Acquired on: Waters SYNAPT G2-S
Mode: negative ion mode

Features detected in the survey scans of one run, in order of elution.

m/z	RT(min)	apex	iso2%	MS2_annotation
803.519	9.97	9.6e2	-
283.111	10.02	1.6e3	-
846.623	10.02	1.0e3	-
835.555	10.08	6.4e3	-
817.646	10.08	2.3e3	-
757.626	10.08	1.2e3	-
818.553	10.08	9.7e2	-
783.644	10.08	8.7e2	-
383.190	10.16	2.4e4	-
828.658	10.16	5.1e3	-
794.502	10.16	2.7e3	-
283.265	10.16	1.9e3	-
831.537	10.16	1.8e3	-
134.895	10.16	1.2e3	-
796.515	10.16	1.2e3	-
128.928	10.16	1.0e3	-
778.504	10.16	9.8e2	-
807.522	10.16	8.6e2	-
434.238	10.22	7.7e3	10
842.557	10.22	2.1e3	21
419.211	10.22	2.0e3	-
846.531	10.22	1.1e3	-
812.522	10.30	9.7e2	-
432.222	10.35	5.9e3	-
822.531	10.35	5.2e3	-
797.656	10.35	4.7e3	-
784.494	10.35	3.2e3	-
834.519	10.35	2.1e3	-
307.195	10.35	1.8e3	-
783.538	10.43	1.4e3	-
734.478	10.43	1.3e3	-
386.238	10.49	4.2e4	6
848.546	10.49	2.2e4	-
788.524	10.49	3.5e3	-
598.925	10.49	1.8e3	-
798.531	10.49	1.2e3	-
810.511	10.49	1.1e3	-
410.238	10.55	9.6e3	6
804.520	10.55	8.2e3	-
664.589	10.55	5.3e3	12
815.545	10.55	2.1e3	-
760.494	10.63	1.2e4	-	PE 38:7, C43H72NO8P [M-H]-
690.606	10.63	7.1e3	-
831.661	10.63	3.9e3	13
349.206	10.63	1.6e3	-
337.185	10.63	1.3e3	-
771.640	10.63	1.1e3	-
455.188	10.68	2.7e4	41
786.510	10.68	7.9e3	-
836.547	10.68	3.6e3	-
824.546	10.76	2.4e4	-	PC 36:5, C44H78NO8P [M+HCOO]-
764.525	10.76	4.3e3	-
425.235	10.76	1.0e3	-
800.547	10.82	1.3e4	11	PC 34:3, C42H78NO8P [M+HCOO]-
740.524	10.82	2.2e3	-
774.531	10.82	1.9e3	-
437.223	10.82	8.6e2	-
756.520	10.95	2.9e3	22
782.536	10.95	2.3e3	-
421.227	11.01	1.8e6	6
353.201	11.01	2.7e4	6
736.495	11.01	4.6e3	-
816.559	11.01	1.5e3	15
422.002	11.01	1.0e3	-
325.185	11.09	3.6e5	3	C18H29O3S-
183.012	11.09	2.7e3	-
307.195	11.09	1.6e3	-
422.134	11.09	1.4e3	-
739.511	11.09	1.3e3	-
278.189	11.09	1.3e3	-
712.495	11.09	9.3e2	-
295.187	11.09	9.0e2	-
826.563	11.15	2.5e4	-
790.541	11.15	8.7e3	18	C45H78NO8P [M-H]-
766.540	11.15	4.2e3	15
293.180	11.28	6.8e4	5	C14H29O4S-
762.510	11.28	6.7e4	-	PE 38:6, C43H74NO8P [M-H]-
788.525	11.36	2.2e4	-	PE 40:7, C45H76NO8P [M-H]-
802.562	11.42	2.6e4	12
397.227	11.42	5.8e3	-
742.541	11.42	4.9e3	-
746.512	11.42	2.6e3	-
793.558	11.42	1.1e3	-
828.578	11.47	1.1e4	16
768.555	11.47	1.8e3	-
678.606	11.47	1.8e3	-
738.509	11.55	1.8e4	-	PE 36:4, C41H74NO8P [M-H]-
694.636	11.55	6.7e3	-
818.571	11.55	1.7e3	-
764.524	11.69	2.7e4	11	PE 38:5, C43H76NO8P [M-H]-
307.195	11.69	9.5e2	-
305.216	11.75	7.7e4	5
465.305	11.75	8.3e3	9
816.577	11.75	2.1e3	-
277.185	11.75	1.6e3	-
293.196	11.75	1.1e3	-
677.434	11.75	8.8e2	-
819.520	11.82	2.2e3	-
722.514	11.82	1.9e3	-
740.525	11.88	1.0e4	15	PE 36:3, C41H76NO8P [M-H]-
714.509	11.88	8.6e3	10	PE 34:2, C39H74NO8P [M-H]-
362.238	11.88	4.9e3	6
441.254	11.88	3.2e3	-
794.574	11.88	2.8e3	-
748.524	11.88	2.0e3	14
752.525	11.88	1.3e3	-
790.541	12.02	2.5e4	13	PE 40:6, C45H78NO8P [M-H]-
804.578	12.02	1.6e4	11
744.556	12.02	2.5e3	-
820.526	12.02	1.1e3	-
778.561	12.02	8.6e2	-
830.594	12.15	2.5e4	12	PC 36:2, C44H84NO8P [M+HCOO]-
770.572	12.15	4.1e3	16
485.280	12.15	1.3e3	-
796.590	12.34	1.7e3	-
692.623	12.48	1.5e4	-
792.556	12.48	2.4e3	-	PE 40:5, C45H80NO8P [M-H]-
694.629	12.48	1.3e3	-
766.542	12.61	5.4e4	-
335.227	12.61	1.3e3	-
818.593	12.61	9.1e2	-
339.201	12.67	2.5e5	5
388.254	12.67	1.6e4	8
183.012	12.67	1.2e3	-
817.505	12.75	3.0e3	-
844.611	12.75	1.2e3	10
307.196	12.81	1.1e4	6
750.547	12.81	1.5e3	-
748.528	12.81	8.4e2	-
769.553	12.86	2.3e3	-
780.556	12.86	1.3e3	-
337.206	12.94	7.9e4	-
367.233	13.21	3.2e3	-
149.994	13.21	1.8e3	-
353.216	13.21	1.8e3	-
265.148	13.21	1.5e3	-
319.232	13.27	2.2e5	4
305.216	13.27	1.6e5	3
832.610	13.27	1.4e4	-
277.185	13.27	3.2e3	-
772.590	13.27	2.3e3	-
168.989	13.27	2.2e3	-
321.211	13.27	1.9e3	-
100.933	13.27	1.9e3	-
806.593	13.27	1.6e3	-
335.227	13.27	1.5e3	-
798.604	13.27	1.3e3	-
293.180	13.27	1.2e3	-
311.169	13.27	9.3e2	-
808.552	13.33	4.4e4	15
832.552	13.33	3.3e4	-
742.541	13.33	2.7e4	-
784.552	13.33	1.6e4	-
806.535	13.33	1.2e4	-
780.520	13.33	1.1e4	-
768.553	13.33	1.0e4	-	PE 38:3, C43H80NO8P [M-H]-
794.572	13.33	3.7e3	18
778.505	13.33	3.2e3	-
671.468	13.33	2.8e3	-
789.509	13.33	2.5e3	-
761.478	13.33	2.2e3	-
765.509	13.33	1.9e3	-
829.646	13.33	1.8e3	-
695.468	13.33	1.7e3	-
697.483	13.33	1.5e3	-
803.630	13.33	1.5e3	-
833.521	13.41	1.8e5	26	PI 34:2, C43H79O13P [M-H]-
747.519	13.41	2.6e4	13
381.232	13.41	2.4e4	-
804.520	13.41	2.0e4	-
773.536	13.41	8.1e3	21
581.311	13.41	7.3e3	-
509.289	13.41	6.2e3	-
483.275	13.41	6.1e3	-
831.505	13.41	5.8e3	-
794.536	13.41	5.6e3	-
723.499	13.41	5.2e3	19
847.535	13.41	5.1e3	-
769.505	13.41	4.8e3	-
830.535	13.41	4.3e3	-
756.521	13.41	3.8e3	-
745.505	13.41	3.1e3	59
843.522	13.41	2.0e3	-
845.521	13.41	1.7e3	-
719.469	13.41	1.6e3	-
818.507	13.41	1.5e3	-
820.517	13.41	1.4e3	-
421.228	13.41	1.3e3	-
721.482	13.41	1.2e3	-
772.520	13.41	1.1e3	-
824.546	13.41	1.1e3	-
726.514	13.41	8.9e2	-
600.325	13.47	1.3e5	-
571.290	13.47	3.0e4	-	LPI 16:0, C25H49O12P [M-H]-
667.309	13.47	8.8e3	-
806.499	13.47	8.2e3	-
634.339	13.47	2.9e3	-
608.322	13.47	2.5e3	-
437.268	13.47	2.4e3	-
622.338	13.47	2.3e3	-
664.349	13.47	2.1e3	-
702.403	13.47	1.9e3	-
781.478	13.47	1.9e3	-
643.319	13.47	1.9e3	-
732.376	13.47	1.9e3	-
648.354	13.47	1.8e3	-
623.346	13.47	1.8e3	-
283.264	13.47	1.7e3	-
619.321	13.47	1.6e3	-
636.352	13.47	1.5e3	-
644.321	13.47	1.4e3	-
419.256	13.47	1.3e3	-
799.670	13.47	1.2e3	-
746.389	13.47	1.2e3	-
409.236	13.47	1.2e3	-
748.500	13.47	9.6e2	-
766.541	13.55	4.0e4	-
116.928	13.55	3.2e4	-
810.530	13.55	1.7e4	17
762.510	13.55	1.5e4	-	PE 38:6, C43H74NO8P [M-H]-
790.540	13.55	9.7e3	28	PE 40:6, C45H78NO8P [M-H]-
764.524	13.55	9.3e3	-
738.509	13.55	7.4e3	-
714.509	13.55	5.8e3	-
134.895	13.55	5.2e3	-
788.527	13.55	3.9e3	-
744.548	13.55	3.7e3	-
782.499	13.55	3.2e3	-
716.524	13.55	2.9e3	14
789.527	13.55	1.9e3	-
770.566	13.55	1.8e3	-
826.492	13.55	1.6e3	-
786.528	13.55	1.4e3	-
736.493	13.55	1.4e3	-
830.515	13.55	1.4e3	-
164.927	13.55	1.3e3	-
822.577	13.55	1.2e3	-
114.934	13.55	1.1e3	-
848.500	13.55	9.9e2	-
740.525	13.61	6.3e3	-
802.562	13.61	5.6e3	-
830.592	13.61	4.6e3	-
804.576	13.61	3.9e3	-
832.510	13.61	3.5e3	-
826.561	13.61	3.0e3	-
831.659	13.61	1.8e3	-
828.575	13.61	1.8e3	-
747.567	13.61	1.5e3	-
830.495	13.61	1.2e3	-
818.576	13.61	9.5e2	-
130.966	13.69	3.8e3	-
190.928	13.69	1.2e3	-
194.905	13.75	1.7e3	-
150.915	13.81	1.3e3	-
307.856	13.89	9.7e2	-
420.842	13.94	1.7e3	-
262.858	14.22	8.8e2	-
